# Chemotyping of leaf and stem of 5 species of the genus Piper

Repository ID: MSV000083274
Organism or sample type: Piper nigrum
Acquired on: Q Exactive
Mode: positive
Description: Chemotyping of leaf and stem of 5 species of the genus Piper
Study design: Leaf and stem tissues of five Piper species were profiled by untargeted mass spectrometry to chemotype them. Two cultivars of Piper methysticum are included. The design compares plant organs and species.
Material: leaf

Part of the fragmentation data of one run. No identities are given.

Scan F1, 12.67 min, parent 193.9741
<peaks>
- 58.066 9
- 59.050 10
- 82.934 9
- 108.961 19
- 111.969 4
- 130.017 31
- 135.044 25
- 141.971 38
- 142.978 22
- 148.027 8
- 152.949 9
- 170.959 15
- 170.973 100
</peaks>

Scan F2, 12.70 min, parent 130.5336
<peaks>
- 77.999 17
- 87.005 100
- 96.010 7
- 113.964 25
</peaks>

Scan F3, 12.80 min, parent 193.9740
<peaks>
- 58.066 5
- 108.961 14
- 111.969 7
- 130.017 25
- 135.044 30
- 141.971 35
- 142.979 18
- 148.027 4
- 152.947 14
- 156.957 5
- 170.959 18
- 170.973 100
</peaks>

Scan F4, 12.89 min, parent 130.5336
<peaks>
- 77.999 16
- 87.005 100
- 96.010 7
- 113.964 26
</peaks>

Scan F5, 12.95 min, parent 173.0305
<peaks>
- 109.102 7
- 122.020 33
- 131.930 5
- 132.004 26
- 137.060 4
- 149.940 7
- 150.014 100
</peaks>

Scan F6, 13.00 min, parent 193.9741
<peaks>
- 58.066 8
- 82.934 6
- 108.962 15
- 111.969 9
- 130.017 20
- 135.044 24
- 135.118 6
- 141.970 33
- 142.978 16
- 148.027 7
- 152.949 11
- 170.959 15
- 170.973 100
</peaks>

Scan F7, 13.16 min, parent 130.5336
<peaks>
- 77.999 16
- 87.005 100
- 96.010 7
- 113.964 26
</peaks>

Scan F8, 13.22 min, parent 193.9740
<peaks>
- 58.066 9
- 82.934 4
- 108.962 16
- 111.969 9
- 130.017 29
- 135.044 27
- 141.970 39
- 142.978 20
- 148.027 8
- 152.948 14
- 156.957 10
- 170.959 14
- 170.973 100
</peaks>

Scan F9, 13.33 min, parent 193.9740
<peaks>
- 58.066 4
- 59.050 9
- 108.962 16
- 111.969 9
- 112.006 4
- 130.017 27
- 135.044 24
- 141.970 39
- 142.978 17
- 148.027 6
- 152.948 11
- 156.957 7
- 170.959 16
- 170.973 100
</peaks>

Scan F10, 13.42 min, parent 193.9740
<peaks>
- 58.066 8
- 59.050 8
- 107.960 7
- 108.961 14
- 130.017 25
- 135.044 25
- 141.971 35
- 142.978 19
- 148.027 7
- 152.949 14
- 156.958 8
- 170.959 15
- 170.973 100
</peaks>

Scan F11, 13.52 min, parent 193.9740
<peaks>
- 58.066 7
- 59.050 7
- 82.934 8
- 108.962 16
- 111.968 9
- 130.017 25
- 135.044 27
- 141.971 35
- 142.979 18
- 152.950 10
- 156.957 7
- 170.973 100
</peaks>

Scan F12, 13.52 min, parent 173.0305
<peaks>
- 99.004 5
- 109.101 6
- 122.020 31
- 131.930 5
- 132.004 24
- 149.941 8
- 149.979 4
- 150.014 100
</peaks>

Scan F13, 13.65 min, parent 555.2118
<peaks>
- 89.060 5
- 133.086 4
- 309.137 5
- 411.169 100
- 453.180 28
- 495.190 19
- 555.214 38
</peaks>

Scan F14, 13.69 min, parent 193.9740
<peaks>
- 58.066 10
- 108.962 18
- 111.969 10
- 130.017 31
- 135.044 23
- 141.971 42
- 142.978 19
- 148.027 4
- 152.949 14
- 156.957 8
- 170.959 17
- 170.973 100
</peaks>

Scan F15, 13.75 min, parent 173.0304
<peaks>
- 99.004 5
- 109.102 5
- 122.020 30
- 131.930 4
- 132.004 25
- 149.941 7
- 150.014 100
- 173.030 4
</peaks>

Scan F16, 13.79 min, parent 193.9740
<peaks>
- 58.066 10
- 59.050 8
- 108.961 17
- 130.017 24
- 135.044 17
- 141.971 27
- 142.978 11
- 152.949 14
- 170.959 17
- 170.973 100
</peaks>

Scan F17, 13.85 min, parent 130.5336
<peaks>
- 77.999 16
- 87.005 100
- 96.010 8
- 113.964 27
</peaks>

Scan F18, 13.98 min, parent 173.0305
<peaks>
- 109.101 6
- 122.020 33
- 132.004 24
- 149.941 6
- 150.014 100
</peaks>

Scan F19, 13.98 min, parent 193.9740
<peaks>
- 58.066 7
- 59.050 8
- 108.961 16
- 111.969 8
- 130.017 26
- 135.044 20
- 141.970 36
- 142.978 11
- 152.949 11
- 156.957 8
- 170.973 100
</peaks>

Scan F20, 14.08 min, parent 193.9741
<peaks>
- 58.066 8
- 59.050 8
- 108.962 17
- 111.969 8
- 130.017 25
- 135.045 23
- 141.971 30
- 142.978 21
- 152.949 9
- 156.957 4
- 170.959 19
- 170.973 100
</peaks>

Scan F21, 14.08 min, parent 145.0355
<peaks>
- 62.930 11
- 81.015 13
- 90.020 6
- 103.956 8
- 121.966 100
- 122.020 38
</peaks>

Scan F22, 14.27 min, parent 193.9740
<peaks>
- 58.066 9
- 59.050 4
- 108.961 16
- 111.969 12
- 130.017 25
- 135.044 26
- 141.971 35
- 142.979 18
- 148.027 4
- 152.948 8
- 170.959 16
- 170.973 100
</peaks>

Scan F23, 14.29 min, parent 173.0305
<peaks>
- 99.004 5
- 109.102 5
- 122.020 33
- 131.930 5
- 132.004 25
- 149.941 7
- 149.979 4
- 150.014 100
</peaks>

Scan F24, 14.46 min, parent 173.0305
<peaks>
- 109.102 5
- 122.020 34
- 132.004 25
- 149.941 7
- 150.014 100
- 173.030 5
</peaks>

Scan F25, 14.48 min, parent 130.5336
<peaks>
- 77.999 16
- 87.005 100
- 96.010 8
- 113.964 26
</peaks>

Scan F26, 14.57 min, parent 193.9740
<peaks>
- 58.066 9
- 82.934 4
- 101.060 8
- 108.962 18
- 111.969 8
- 130.017 35
- 135.044 34
- 141.970 29
- 142.979 18
- 148.028 4
- 152.948 10
- 156.958 8
- 170.960 14
- 170.973 100
</peaks>

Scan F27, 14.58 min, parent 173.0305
<peaks>
- 99.004 5
- 109.102 5
- 122.020 34
- 132.004 23
- 149.941 8
- 149.980 4
- 150.014 100
- 173.031 4
</peaks>

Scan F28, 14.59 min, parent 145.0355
<peaks>
- 62.930 10
- 81.015 11
- 90.020 6
- 103.956 7
- 121.966 100
- 122.020 38
</peaks>

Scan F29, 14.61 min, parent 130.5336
<peaks>
- 77.999 17
- 87.005 100
- 96.010 9
- 113.964 27
</peaks>

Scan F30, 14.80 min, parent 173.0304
<peaks>
- 99.004 5
- 105.034 5
- 109.102 5
- 122.020 36
- 131.930 4
- 132.004 27
- 149.941 6
- 150.014 100
- 173.030 4
</peaks>

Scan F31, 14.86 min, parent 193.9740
<peaks>
- 58.066 8
- 59.050 7
- 82.934 8
- 108.962 17
- 130.017 29
- 135.044 27
- 141.971 38
- 142.978 17
- 147.957 4
- 148.028 8
- 152.949 12
- 156.958 8
- 170.959 15
- 170.973 100
</peaks>

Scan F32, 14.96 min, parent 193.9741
<peaks>
- 58.066 5
- 59.050 6
- 108.961 7
- 111.969 5
- 123.044 11
- 130.017 16
- 135.044 14
- 141.971 17
- 142.979 10
- 152.947 7
- 170.973 57
- 179.070 100
</peaks>

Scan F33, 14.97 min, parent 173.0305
<peaks>
- 59.050 5
- 99.004 5
- 109.102 6
- 122.020 35
- 131.930 4
- 132.004 26
- 149.941 6
- 150.014 100
- 173.031 4
</peaks>

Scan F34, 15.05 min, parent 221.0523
<peaks>
- 57.034 9
- 85.029 6
- 90.977 19
- 98.976 24
- 105.034 100
- 116.986 17
- 134.997 15
- 189.031 4
- 197.012 20
- 198.036 10
- 213.006 8
- 215.022 7
</peaks>

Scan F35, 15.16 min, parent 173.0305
<peaks>
- 99.004 5
- 109.101 5
- 122.020 36
- 132.004 25
- 149.941 5
- 150.014 100
- 173.031 4
</peaks>

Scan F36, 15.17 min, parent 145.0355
<peaks>
- 62.930 11
- 81.015 14
- 90.020 7
- 103.956 9
- 121.966 100
- 122.020 37
</peaks>

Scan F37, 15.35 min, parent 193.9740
<peaks>
- 59.050 6
- 82.934 7
- 108.961 19
- 111.969 4
- 130.017 28
- 135.044 28
- 141.971 30
- 142.978 16
- 152.948 10
- 156.958 7
- 170.959 17
- 170.973 100
</peaks>

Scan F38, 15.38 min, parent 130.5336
<peaks>
- 77.999 16
- 87.005 100
- 96.010 7
- 113.964 25
</peaks>

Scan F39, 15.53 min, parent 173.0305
<peaks>
- 109.102 6
- 122.020 36
- 132.004 27
- 149.940 7
- 149.981 4
- 150.014 100
- 173.031 4
</peaks>

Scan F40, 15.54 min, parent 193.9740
<peaks>
- 58.066 10
- 59.050 10
- 107.961 4
- 108.961 22
- 111.969 9
- 130.017 38
- 135.044 30
- 141.971 49
- 142.978 24
- 148.028 5
- 152.949 13
- 156.958 6
- 170.959 19
- 170.973 100
</peaks>

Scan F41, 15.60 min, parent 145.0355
<peaks>
- 62.930 11
- 81.015 13
- 90.020 7
- 103.956 8
- 121.966 100
- 122.020 32
</peaks>

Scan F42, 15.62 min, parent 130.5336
<peaks>
- 77.999 17
- 87.005 100
- 96.010 7
- 113.964 27
</peaks>

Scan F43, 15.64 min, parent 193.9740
<peaks>
- 58.066 8
- 59.050 7
- 108.962 11
- 111.969 7
- 130.017 23
- 135.044 20
- 141.971 36
- 142.978 14
- 148.027 7
- 152.948 15
- 156.957 6
- 170.959 14
- 170.973 100
</peaks>

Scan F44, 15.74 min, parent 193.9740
<peaks>
- 58.066 8
- 82.934 8
- 108.961 14
- 111.969 8
- 130.017 28
- 135.044 33
- 141.970 38
- 142.978 16
- 147.957 4
- 148.027 8
- 152.949 12
- 156.957 8
- 170.959 20
- 170.973 100
</peaks>

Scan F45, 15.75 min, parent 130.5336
<peaks>
- 77.999 16
- 87.005 100
- 96.010 8
- 113.964 26
</peaks>

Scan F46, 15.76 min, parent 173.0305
<peaks>
- 99.004 5
- 109.102 4
- 122.020 35
- 132.004 24
- 149.941 7
- 150.014 100
- 173.031 5
</peaks>

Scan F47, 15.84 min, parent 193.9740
<peaks>
- 58.066 15
- 59.050 12
- 108.961 16
- 111.969 9
- 130.017 35
- 135.044 28
- 141.970 44
- 142.978 16
- 148.028 5
- 152.947 18
- 170.959 17
- 170.973 100
</peaks>

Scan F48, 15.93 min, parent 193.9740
<peaks>
- 58.066 6
- 59.050 7
- 108.962 10
- 111.969 9
- 130.017 27
- 135.044 30
- 141.971 33
- 142.978 15
- 152.949 12
- 170.959 15
- 170.973 100
</peaks>

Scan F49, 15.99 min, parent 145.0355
<peaks>
- 62.930 12
- 81.015 12
- 90.020 6
- 103.956 8
- 121.966 100
- 122.020 31
</peaks>

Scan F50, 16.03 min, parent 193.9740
<peaks>
- 58.066 10
- 108.962 17
- 129.979 8
- 130.017 28
- 135.044 28
- 141.970 31
- 142.978 20
- 148.027 8
- 152.948 11
- 156.957 5
- 170.959 13
- 170.973 100
</peaks>

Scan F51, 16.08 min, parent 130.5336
<peaks>
- 77.999 16
- 87.005 100
- 96.010 7
- 113.964 26
</peaks>

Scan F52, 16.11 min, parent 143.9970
<peaks>
- 56.966 9
- 60.045 7
- 70.013 21
- 79.019 100
- 80.017 8
- 84.960 59
- 88.024 37
- 89.022 5
- 91.028 14
- 98.061 9
- 100.033 6
- 102.971 10
</peaks>

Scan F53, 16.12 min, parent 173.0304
<peaks>
- 99.004 4
- 109.102 5
- 122.020 36
- 132.004 26
- 149.941 7
- 150.014 100
</peaks>

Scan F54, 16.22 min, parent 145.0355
<peaks>
- 62.930 12
- 81.015 13
- 90.020 5
- 103.956 8
- 121.966 100
- 122.020 31
</peaks>

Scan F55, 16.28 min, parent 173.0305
<peaks>
- 99.004 4
- 109.102 4
- 122.020 36
- 132.004 25
- 149.941 7
- 150.014 100
- 173.030 4
</peaks>

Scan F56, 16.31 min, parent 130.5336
<peaks>
- 77.999 17
- 87.005 100
- 96.010 8
- 113.964 26
</peaks>

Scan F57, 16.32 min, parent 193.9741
<peaks>
- 58.066 13
- 59.050 5
- 101.060 8
- 108.961 18
- 111.969 9
- 130.017 30
- 135.044 32
- 141.970 37
- 142.978 18
- 148.027 10
- 152.949 14
- 170.959 14
- 170.973 100
</peaks>

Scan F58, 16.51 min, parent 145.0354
<peaks>
- 62.930 11
- 81.015 7
- 103.956 7
- 121.966 100
- 122.020 28
</peaks>

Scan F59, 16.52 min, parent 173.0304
<peaks>
- 99.004 4
- 109.102 5
- 122.019 38
- 132.004 27
- 149.940 7
- 150.014 100
</peaks>

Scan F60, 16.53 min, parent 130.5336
<peaks>
- 77.999 16
- 87.005 100
- 96.010 8
- 113.964 26
</peaks>
